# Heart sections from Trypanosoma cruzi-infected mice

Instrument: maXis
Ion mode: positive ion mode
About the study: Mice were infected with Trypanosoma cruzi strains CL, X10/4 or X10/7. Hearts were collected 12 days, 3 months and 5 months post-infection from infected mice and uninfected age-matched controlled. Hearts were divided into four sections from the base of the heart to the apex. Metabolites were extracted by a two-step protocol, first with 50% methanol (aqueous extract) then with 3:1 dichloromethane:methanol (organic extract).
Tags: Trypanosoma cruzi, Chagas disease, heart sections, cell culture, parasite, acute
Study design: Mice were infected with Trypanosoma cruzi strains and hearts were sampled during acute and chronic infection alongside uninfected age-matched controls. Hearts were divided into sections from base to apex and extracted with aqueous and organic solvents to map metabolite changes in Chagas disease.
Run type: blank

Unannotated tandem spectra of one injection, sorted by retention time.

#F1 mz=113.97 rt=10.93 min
Product m/z: 90.95; 91.95; 100.94; 108.96; 113.96
height: 100; 2; 15; 39; 4

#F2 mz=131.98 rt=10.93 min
Product m/z: 88.01; 90.91; 90.95; 93.51; 97.01; 99.01; 100.94; 107.02; 107.95; 108.91; 108.96; 113.97; 115.52; 116.97; 118.92; 122.02; 125.96; 131.97
height: 5; 36; 100; 5; 33; 9; 7; 8; 4; 6; 30; 12; 5; 12; 8; 5; 6; 5

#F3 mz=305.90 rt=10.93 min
Product m/z: 84.96; 102.97; 163.89; 177.87; 180.89; 181.90; 185.99; 190.87; 195.88; 197.89; 213.89; 215.90; 226.90; 245.86; 253.88; 264.88; 276.90; 280.87
height: 35; 30; 25; 33; 61; 36; 25; 44; 48; 26; 100; 48; 74; 24; 87; 25; 63; 27

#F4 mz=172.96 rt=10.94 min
Product m/z: 79.00; 84.96; 89.94; 90.90; 102.95; 102.97; 104.01; 104.97; 108.92; 122.02; 125.96; 131.93; 132.97; 148.98; 149.94; 150.02; 167.95; 172.96
height: 7; 19; 8; 100; 8; 13; 13; 10; 14; 57; 16; 35; 12; 19; 27; 12; 10; 9

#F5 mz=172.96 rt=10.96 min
Product m/z: 74.95; 90.91; 90.95; 93.78; 99.00; 108.91; 108.95; 108.99; 122.02; 125.96; 126.93; 127.00; 131.93; 132.94; 132.96; 149.94; 150.01; 167.95
height: 14; 100; 14; 20; 26; 63; 13; 18; 68; 27; 26; 20; 16; 12; 30; 40; 26; 30

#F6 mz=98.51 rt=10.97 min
Product m/z: 75.49; 77.00; 80.97; 84.00; 84.50; 87.01; 87.50; 88.95; 89.43; 89.97; 90.95; 93.01; 93.51; 95.01; 96.01; 96.51; 97.01
height: 14; 13; 10; 12; 55; 98; 30; 34; 18; 16; 100; 45; 27; 16; 88; 14; 17

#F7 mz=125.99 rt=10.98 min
Product m/z: 84.96; 90.95; 102.94; 102.98; 112.94; 115.97; 116.97; 119.96; 120.96; 120.99
height: 100; 6; 11; 18; 9; 15; 20; 22; 6; 10

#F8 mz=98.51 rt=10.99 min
Product m/z: 75.50; 78.00; 84.01; 84.50; 85.01; 87.01; 87.50; 88.95; 89.18; 90.95; 91.06; 93.51; 95.01; 95.51; 96.01; 96.51; 97.01
height: 11; 21; 17; 49; 4; 100; 7; 11; 10; 92; 13; 64; 16; 9; 82; 27; 23

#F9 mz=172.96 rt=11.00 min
Product m/z: 79.00; 89.94; 90.91; 92.90; 107.95; 108.92; 108.99; 112.96; 117.98; 118.97; 122.02; 126.93; 131.93; 131.98; 144.94; 149.94; 150.02; 162.52
height: 19; 14; 100; 15; 11; 49; 11; 16; 11; 14; 39; 17; 19; 11; 19; 16; 30; 10

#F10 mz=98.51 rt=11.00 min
Product m/z: 78.00; 84.50; 86.50; 87.01; 87.51; 88.95; 90.95; 93.51; 94.51; 95.01; 96.01; 96.51; 97.01
height: 7; 16; 15; 44; 8; 11; 41; 46; 8; 9; 100; 8; 8

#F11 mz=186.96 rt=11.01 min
Product m/z: 90.95; 97.97; 108.96; 113.96; 114.97; 117.95; 118.95; 118.97; 119.98; 125.97; 128.94; 131.98; 135.95; 136.96; 145.93; 153.96; 154.97; 163.94
height: 85; 31; 16; 27; 22; 15; 53; 61; 19; 25; 18; 42; 22; 100; 13; 15; 27; 23

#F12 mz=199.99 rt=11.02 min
Product m/z: 89.94; 90.95; 100.95; 107.95; 108.96; 114.95; 114.97; 115.98; 116.97; 125.96; 128.96; 132.96; 135.95; 146.96; 148.98; 149.99; 153.96; 176.98
height: 28; 94; 50; 95; 81; 19; 84; 32; 21; 87; 36; 36; 87; 100; 28; 32; 94; 32

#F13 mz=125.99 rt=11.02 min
Product m/z: 80.05; 84.94; 84.96; 89.53; 92.95; 93.96; 94.45; 98.99; 99.64; 101.60; 102.95; 102.97; 103.96; 110.96; 115.98; 120.97; 120.98; 125.96
height: 9; 8; 100; 12; 40; 6; 5; 7; 6; 4; 10; 28; 4; 12; 11; 14; 12; 7

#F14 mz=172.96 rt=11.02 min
Product m/z: 84.96; 90.91; 97.01; 103.03; 107.95; 108.92; 108.99; 117.02; 122.02; 126.93; 127.00; 127.97; 131.93; 132.01; 133.93; 144.94; 149.94; 150.02
height: 19; 100; 20; 20; 37; 30; 25; 20; 26; 47; 25; 16; 84; 23; 16; 17; 49; 52
